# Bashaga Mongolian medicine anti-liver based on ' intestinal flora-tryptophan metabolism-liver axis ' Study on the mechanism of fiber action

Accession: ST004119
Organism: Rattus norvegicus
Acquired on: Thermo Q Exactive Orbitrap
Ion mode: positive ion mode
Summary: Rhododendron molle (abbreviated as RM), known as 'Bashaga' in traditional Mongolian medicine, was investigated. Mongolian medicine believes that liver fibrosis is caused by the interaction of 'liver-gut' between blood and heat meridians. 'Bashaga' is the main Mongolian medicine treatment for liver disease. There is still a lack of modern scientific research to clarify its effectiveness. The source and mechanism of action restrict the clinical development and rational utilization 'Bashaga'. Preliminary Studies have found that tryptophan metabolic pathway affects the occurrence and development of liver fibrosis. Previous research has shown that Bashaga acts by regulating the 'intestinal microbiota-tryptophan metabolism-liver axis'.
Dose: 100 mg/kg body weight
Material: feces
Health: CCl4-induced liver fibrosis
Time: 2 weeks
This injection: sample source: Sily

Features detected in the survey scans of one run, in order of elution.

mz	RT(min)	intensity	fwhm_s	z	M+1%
207.1743	5.34	1.0e6	11	-	-
309.2786	5.34	5.8e5	13	-	-
477.3209	5.34	5.7e5	13	-	-
190.0500	5.34	3.5e5	15	-	-
441.2825	5.34	3.3e5	11	-	-
102.0918	5.34	3.2e5	95	-	-
460.3135	5.34	2.1e5	24	-	-
407.3307	5.38	2.2e6	13	1	31
280.2633	5.38	1.8e6	15	1	21
489.3575	5.38	1.7e6	13	-	-
353.2301	5.38	1.5e6	22	1	20
298.2740	5.38	1.4e6	13	1	15
517.3155	5.38	1.4e6	9	-	-
421.3097	5.38	1.1e6	24	1	36
467.3151	5.38	1.0e6	28	-	-
268.2633	5.38	9.1e5	9	-	-
219.1742	5.38	6.7e5	22	-	-
801.3079	5.38	5.9e5	11	1	52
286.2739	5.38	5.7e5	17	-	-
193.1588	5.38	5.6e5	13	-	-
461.3621	5.38	5.5e5	17	-	-
500.3059	5.38	4.4e5	28	-	-
250.1776	5.38	4.4e5	11	-	-
233.1899	5.38	3.3e5	17	-	-
259.2056	5.38	3.0e5	13	-	-
211.1692	5.38	2.8e5	9	-	-
184.0030	5.38	2.8e5	52	-	-
359.2580	5.38	2.5e5	22	-	-
504.3395	5.38	2.3e5	33	-	-
227.1794	5.38	2.2e5	20	-	-
413.3416	5.38	2.0e5	17	-	-
259.1692	5.38	2.0e5	15	-	-
484.3215	5.38	2.0e5	15	-	-
277.2161	5.41	2.0e6	13	1	15
295.2266	5.41	1.8e6	19	1	19
433.3313	5.41	1.8e6	13	1	28
325.2372	5.41	1.2e6	9	-	-
343.2478	5.41	8.6e5	9	-	-
331.2266	5.41	6.6e5	9	-	-
307.2266	5.41	5.8e5	13	-	-
505.2977	5.41	5.0e5	13	-	-
440.3602	5.41	4.3e5	26	-	-
515.3347	5.41	4.3e5	24	-	-
310.2741	5.41	4.1e5	11	-	-
688.3737	5.41	4.0e5	15	-	-
294.2144	5.41	2.3e5	20	-	-
395.3305	5.41	2.2e5	20	-	-
409.3451	5.41	2.2e5	26	-	-
326.1967	5.41	1.9e5	11	-	-
389.3195	5.41	1.9e5	9	-	-
245.1899	5.41	1.8e5	13	-	-
404.3268	5.45	1.2e6	11	1	22
312.2894	5.45	5.4e5	9	-	-
448.3893	5.45	5.1e5	17	-	-
313.2161	5.45	2.3e5	13	-	-
295.1904	5.48	1.1e6	9	-	-
277.1797	5.48	5.8e5	15	-	-
403.2841	5.48	5.4e5	15	-	-
409.2564	5.48	3.2e5	17	-	-
533.3815	5.48	2.9e5	59	-	-
132.5313	5.48	2.6e5	56	-	-
186.9810	5.48	2.2e5	13	-	-
302.3051	5.52	2.1e6	9	-	-
653.2559	5.52	1.4e6	11	1	34
426.3215	5.52	9.7e5	9	-	-
531.3655	5.52	9.4e5	39	1	43
451.3176	5.52	8.6e5	9	-	-
416.3145	5.52	7.6e5	11	-	-
522.3786	5.52	7.4e5	9	-	-
394.2953	5.52	6.6e5	9	-	-
545.3440	5.52	5.7e5	19	-	-
531.2733	5.52	5.3e5	9	-	-
412.2912	5.52	5.0e5	15	-	-
401.2298	5.52	4.9e5	13	-	-
401.3379	5.52	4.5e5	9	-	-
412.2328	5.52	4.1e5	30	-	-
237.1848	5.52	3.7e5	22	-	-
217.1588	5.52	3.5e5	17	-	-
172.9564	5.52	3.5e5	95	-	-
530.3525	5.52	3.3e5	22	-	-
543.3289	5.52	3.0e5	24	-	-
679.4367	5.52	2.6e5	17	-	-
278.1960	5.52	2.6e5	82	-	-
553.3354	5.52	2.6e5	11	-	-
579.3502	5.52	2.5e5	21	-	-
461.2505	5.52	2.2e5	20	-	-
154.0050	5.52	2.1e5	26	-	-
479.3361	5.52	1.9e5	13	-	-
459.2832	5.56	2.3e6	9	1	31
598.3370	5.56	1.5e6	13	-	-
427.3202	5.56	1.3e6	28	-	-
447.3100	5.56	1.3e6	19	1	23
462.2361	5.56	1.1e6	9	-	-
424.3897	5.56	8.9e5	9	-	-
462.3038	5.56	8.9e5	9	-	-
529.2727	5.56	7.5e5	13	-	-
324.2016	5.56	6.5e5	11	-	-
419.2902	5.56	6.2e5	11	-	-
602.4104	5.56	5.1e5	11	-	-
547.3250	5.56	4.7e5	9	-	-
497.2869	5.56	4.2e5	24	-	-
423.3614	5.56	3.8e5	28	-	-
463.2665	5.56	3.7e5	28	-	-
531.2927	5.56	3.7e5	11	-	-
220.1543	5.56	2.8e5	37	-	-
231.1744	5.56	2.7e5	26	-	-
465.2833	5.56	2.7e5	20	-	-
347.2213	5.56	2.4e5	38	-	-
120.0258	5.56	2.0e5	35	-	-
223.1328	5.59	1.5e6	13	-	-
437.3016	5.59	1.1e6	11	-	-
473.2886	5.59	7.4e5	19	-	-
533.3451	5.59	5.2e5	28	-	-
270.2790	5.63	1.9e6	15	1	18
514.3216	5.63	1.5e6	13	-	-
167.0128	5.63	1.1e6	69	-	-
369.2610	5.63	1.1e6	11	-	-
110.5221	5.63	8.8e5	28	-	-
427.2453	5.63	8.2e5	11	-	-
584.3268	5.63	4.3e5	21	-	-
505.2763	5.63	3.8e5	13	-	-
511.3024	5.63	3.7e5	17	-	-
481.2932	5.63	3.1e5	26	-	-
157.1012	5.63	3.1e5	45	-	-
533.3086	5.63	2.7e5	17	-	-
443.2404	5.66	1.6e6	8	-	-
221.1171	5.66	1.5e6	8	-	-
145.1011	5.66	1.5e6	11	-	-
329.2678	5.66	1.4e6	8	-	-
499.3034	5.66	1.3e6	30	-	-
229.1586	5.66	1.2e6	17	-	-
499.3389	5.66	1.2e6	13	-	-
362.3261	5.66	1.2e6	11	-	-
109.1016	5.66	1.0e6	11	-	-
620.3177	5.66	1.0e6	15	1	32
217.1948	5.66	9.5e5	11	-	-
297.2422	5.66	9.3e5	8	-	-
177.1273	5.66	9.0e5	11	-	-
467.2769	5.66	8.7e5	8	-	-
184.9855	5.66	8.0e5	17	-	-
287.2003	5.66	7.6e5	17	-	-
525.3186	5.66	7.5e5	11	-	-
125.9864	5.66	7.0e5	62	-	-
205.1586	5.66	6.6e5	8	-	-
165.0910	5.66	5.9e5	6	-	-
489.2817	5.66	5.2e5	11	-	-
442.3396	5.66	5.2e5	23	-	-
491.2989	5.66	3.7e5	34	-	-
215.1430	5.66	2.2e5	21	-	-
412.2448	5.70	2.5e6	15	-	-
257.2259	5.70	2.4e6	8	-	-
488.2453	5.70	2.3e6	8	1	33
105.0703	5.70	2.2e6	8	-	-
608.4201	5.70	2.0e6	8	2	46
301.2156	5.70	1.9e6	11	1	20
804.5645	5.70	1.7e6	8	2	135
159.1168	5.70	1.7e6	13	-	-
355.1906	5.70	1.7e6	8	-	-
497.3239	5.70	1.7e6	10	-	-
187.1480	5.70	1.6e6	11	-	-
437.3384	5.70	1.6e6	10	-	-
249.1847	5.70	1.6e6	11	-	-
445.2940	5.70	1.5e6	13	-	-
501.3188	5.70	1.5e6	13	1	42
107.0859	5.70	1.5e6	11	-	-
193.1222	5.70	1.5e6	11	-	-
163.1117	5.70	1.5e6	11	-	-
185.1324	5.70	1.5e6	8	-	-
812.5494	5.70	1.4e6	8	1	52
297.2572	5.70	1.4e6	11	-	-
131.0856	5.70	1.4e6	11	-	-
167.1067	5.70	1.4e6	11	-	-
211.1479	5.70	1.3e6	8	-	-
169.1223	5.70	1.3e6	11	-	-
209.1534	5.70	1.3e6	11	-	-
149.0960	5.70	1.2e6	8	-	-
489.3199	5.70	1.1e6	19	-	-
529.3496	5.70	1.1e6	26	-	-
839.5083	5.70	1.1e6	8	-	-
291.2314	5.70	1.0e6	8	-	-
173.1325	5.70	1.0e6	19	-	-
189.1272	5.70	9.2e5	11	-	-
241.1947	5.70	9.1e5	13	-	-
513.3549	5.70	8.8e5	28	-	-
469.2925	5.70	8.7e5	11	-	-
245.2260	5.70	8.7e5	8	-	-
117.0701	5.70	8.2e5	8	-	-
485.2883	5.70	8.0e5	17	-	-
398.3050	5.70	7.7e5	15	-	-
427.2839	5.70	7.5e5	13	-	-
513.3187	5.70	7.5e5	17	-	-
123.1170	5.70	7.4e5	8	-	-
151.1117	5.70	7.4e5	13	-	-
464.3579	5.70	7.4e5	15	-	-
472.2734	5.70	7.3e5	15	-	-
332.3150	5.70	7.2e5	15	-	-
483.3090	5.70	7.1e5	15	-	-
517.3499	5.70	7.1e5	19	-	-
812.0476	5.70	6.7e5	8	-	-
319.1896	5.70	6.3e5	8	-	-
263.2004	5.70	6.2e5	24	-	-
515.3707	5.70	6.1e5	13	-	-
257.1895	5.70	5.9e5	11	-	-
495.3079	5.70	5.8e5	21	-	-
527.3350	5.70	5.6e5	17	-	-
503.2993	5.70	5.3e5	8	-	-
273.2207	5.70	4.9e5	13	-	-
507.2932	5.70	2.9e5	61	-	-
509.3084	5.70	2.4e5	19	-	-
475.3395	5.73	2.2e6	10	1	36
487.3037	5.73	1.3e6	21	1	37
445.3307	5.73	9.3e5	21	1	32
457.2950	5.73	7.4e5	23	-	-
223.1691	5.73	6.7e5	19	-	-
417.3357	5.73	6.7e5	21	-	-
385.2735	5.73	6.5e5	26	-	-
511.3396	5.73	5.8e5	15	-	-
153.0909	5.73	5.1e5	17	-	-
493.3137	5.73	4.4e5	10	-	-
428.3242	5.73	4.2e5	24	-	-
481.2766	5.73	3.7e5	15	-	-
561.3395	5.73	3.1e5	32	-	-
504.3113	5.77	9.9e5	17	-	-
464.3191	5.77	7.6e5	13	-	-
162.0549	5.77	6.5e5	26	-	-
439.2845	5.77	4.2e5	17	-	-
465.3218	5.77	4.0e5	15	-	-
113.0349	5.77	3.7e5	21	-	-
439.3566	5.80	2.3e6	26	1	38
482.3295	5.80	2.2e6	13	1	28
455.3153	5.80	2.1e6	19	1	27
111.0395	5.80	1.7e6	93	-	-
158.1539	5.80	1.6e6	8	-	-
177.1637	5.80	1.1e6	17	-	-
309.2419	5.80	4.8e5	13	-	-
399.2892	5.80	4.5e5	6	-	-
153.0109	5.80	3.0e5	84	-	-
200.2455	5.80	3.0e5	28	-	-
537.3030	5.80	2.7e5	17	-	-
504.3405	5.80	2.6e5	11	-	-
635.3193	5.84	2.1e6	8	1	37
305.1854	5.84	2.0e6	11	-	-
330.2999	5.84	1.6e6	11	-	-
432.3092	5.84	1.3e6	8	1	23
318.1590	5.84	8.3e5	9	-	-
315.1677	5.84	8.1e5	8	-	-
120.0810	5.84	4.7e5	8	-	-
111.5217	5.84	3.8e5	15	-	-
751.3701	5.84	2.4e5	9	-	-
388.2557	5.84	2.4e5	11	-	-
225.1484	5.87	1.2e6	11	-	-
463.3052	5.87	7.4e5	13	-	-
380.3268	5.87	3.8e5	9	-	-
436.3290	5.87	3.7e5	11	-	-
746.4156	5.87	3.6e5	15	-	-
200.2255	5.87	2.5e5	17	-	-
233.1898	5.87	1.8e5	9	-	-
473.3251	5.91	2.4e6	32	1	34
252.1228	5.91	1.4e6	9	-	-
211.0965	5.91	1.2e6	9	-	-
287.2771	5.91	1.1e6	15	-	-
258.2791	5.91	9.9e5	11	-	-
281.2110	5.91	8.3e5	11	-	-
401.3375	5.91	6.1e5	9	-	-
432.3832	5.91	4.6e5	13	-	-
498.2706	5.91	4.4e5	9	-	-
463.2877	5.91	4.0e5	13	-	-
245.1535	5.91	3.4e5	13	-	-
411.2716	5.91	2.2e5	13	-	-
154.0050	5.91	2.2e5	28	-	-
178.9907	5.91	2.1e5	21	-	-
381.2623	5.91	2.0e5	21	-	-
111.5411	5.91	1.8e5	32	-	-
603.3644	5.91	1.8e5	11	-	-
421.3059	5.95	2.6e6	13	1	27
558.3845	5.95	2.6e6	13	1	27
427.1725	5.95	2.5e6	9	-	-
193.0859	5.95	1.3e6	15	-	-
327.2681	5.95	1.2e6	13	-	-
457.3674	5.95	1.0e6	26	1	34
431.2766	5.95	9.5e5	11	-	-
576.3737	5.95	6.7e5	21	-	-
620.3988	5.95	5.9e5	19	1	43
541.3572	5.95	4.8e5	13	-	-
532.3477	5.95	4.4e5	19	-	-
664.4255	5.95	4.1e5	23	-	-
281.1746	5.95	3.9e5	11	-	-
102.5359	5.95	3.9e5	84	-	-
563.3391	5.95	3.7e5	13	-	-
519.3658	5.95	3.4e5	17	-	-
487.3040	5.95	3.2e5	39	-	-
309.2573	5.95	3.0e5	13	-	-
249.1482	5.95	2.6e5	11	-	-
467.3002	5.95	2.5e5	9	-	-
516.3359	5.95	2.5e5	15	-	-
488.3218	5.95	2.3e5	15	-	-
449.2511	5.95	2.1e5	17	-	-
375.2522	5.95	1.9e5	13	-	-
483.3103	5.98	2.2e6	9	1	27
466.3349	5.98	1.8e6	21	1	36
413.2659	5.98	1.6e6	9	1	29
351.3368	5.98	1.3e6	9	-	-
437.3046	5.98	1.2e6	11	-	-
416.3367	5.98	8.0e5	11	-	-
299.2368	5.98	8.0e5	9	-	-
470.2749	5.98	6.8e5	15	1	31
309.2057	5.98	4.4e5	9	-	-
200.2469	5.98	4.0e5	28	-	-
423.2892	5.98	2.8e5	21	-	-
274.2738	5.98	2.3e5	75	-	-
150.0267	5.98	2.3e5	82	-	-
442.3014	5.98	1.9e5	52	-	-
396.3105	6.02	1.9e6	15	-	-
284.3310	6.02	1.8e6	13	1	20
277.1798	6.02	1.6e6	9	-	-
256.1456	6.02	1.0e6	11	2	34
356.2944	6.02	1.0e6	9	-	-
451.3203	6.02	1.0e6	17	1	43
414.2975	6.02	9.3e5	6	-	-
473.3631	6.02	6.4e5	15	-	-
405.3119	6.02	5.8e5	11	-	-
262.1437	6.02	5.8e5	6	-	-
316.3207	6.02	5.1e5	15	-	-
343.2630	6.02	4.9e5	13	-	-
110.5221	6.02	4.7e5	32	-	-
139.0179	6.02	4.3e5	86	-	-
407.2785	6.02	3.9e5	11	-	-
416.3235	6.02	3.6e5	26	-	-
537.3400	6.02	3.4e5	17	-	-
469.2935	6.02	3.3e5	28	-	-
263.1640	6.02	3.3e5	30	-	-
172.9564	6.02	2.9e5	32	-	-
349.2372	6.02	2.7e5	9	-	-
533.3813	6.02	2.0e5	24	-	-
369.3473	6.05	1.1e6	9	-	-
332.3156	6.05	7.0e5	13	-	-
388.3054	6.05	5.8e5	19	-	-
399.2124	6.05	5.4e5	13	-	-
383.3287	6.05	5.0e5	19	-	-
454.2618	6.05	2.9e5	9	-	-
244.6378	6.05	2.6e5	9	-	-
333.2054	6.05	2.3e5	26	-	-
289.1796	6.05	2.1e5	19	-	-
226.1226	6.09	2.2e6	9	-	-
337.2519	6.09	1.9e6	11	1	23
107.0860	6.09	6.7e5	17	-	-
411.2504	6.09	3.4e5	9	-	-
132.0809	6.09	2.8e5	15	-	-
356.2792	6.13	1.8e6	7	-	-
582.3422	6.13	1.7e6	9	1	35
572.3635	6.13	1.5e6	13	1	27
301.2525	6.13	1.2e6	9	-	-
283.2419	6.13	8.7e5	9	-	-
261.2212	6.13	8.7e5	11	-	-
520.3062	6.13	8.5e5	9	1	30
750.4025	6.13	8.1e5	9	-	-
156.1203	6.13	7.7e5	34	-	-
272.2946	6.13	7.3e5	17	-	-
397.1619	6.13	7.1e5	7	-	-
137.0598	6.13	6.2e5	11	-	-
146.0601	6.13	4.7e5	9	-	-
604.3242	6.13	3.8e5	13	-	-
498.3250	6.13	3.7e5	11	-	-
163.0754	6.13	3.6e5	9	-	-
172.1696	6.13	3.4e5	11	-	-
464.3373	6.13	2.5e5	9	-	-
406.3427	6.16	1.1e6	9	-	-
329.2473	6.16	8.4e5	11	-	-
437.3410	6.16	7.5e5	22	1	32
263.2368	6.16	6.6e5	20	-	-
281.2473	6.16	5.4e5	22	-	-
432.3195	6.16	3.4e5	22	-	-
415.3530	6.16	3.3e5	11	-	-
347.2579	6.16	3.2e5	9	-	-
555.3377	6.16	2.3e5	9	-	-
243.2106	6.20	1.6e6	13	1	18
229.1950	6.20	9.6e5	15	-	-
387.2893	6.20	8.3e5	11	-	-
195.1380	6.20	7.9e5	15	-	-
415.2826	6.20	7.5e5	9	-	-
385.2371	6.20	5.3e5	13	-	-
513.3188	6.20	4.1e5	11	-	-
200.2295	6.20	2.7e5	17	-	-
321.2424	6.20	2.6e5	43	-	-
307.2631	6.20	2.5e5	11	-	-
513.3001	6.20	2.4e5	13	-	-
179.1431	6.20	2.3e5	65	-	-
169.1223	6.20	2.0e5	15	-	-
407.3307	6.23	2.0e6	13	1	28
369.2610	6.23	1.6e6	17	1	19
367.2992	6.23	1.6e6	9	-	-
441.3722	6.23	1.3e6	9	-	-
426.4049	6.23	9.6e5	11	-	-
484.2750	6.23	9.5e5	11	-	-
175.1482	6.23	9.4e5	17	-	-
201.1637	6.23	8.1e5	17	-	-
423.3619	6.23	7.6e5	11	-	-
293.2473	6.23	6.9e5	20	-	-
248.1483	6.23	6.6e5	17	-	-
550.4462	6.23	6.2e5	9	-	-
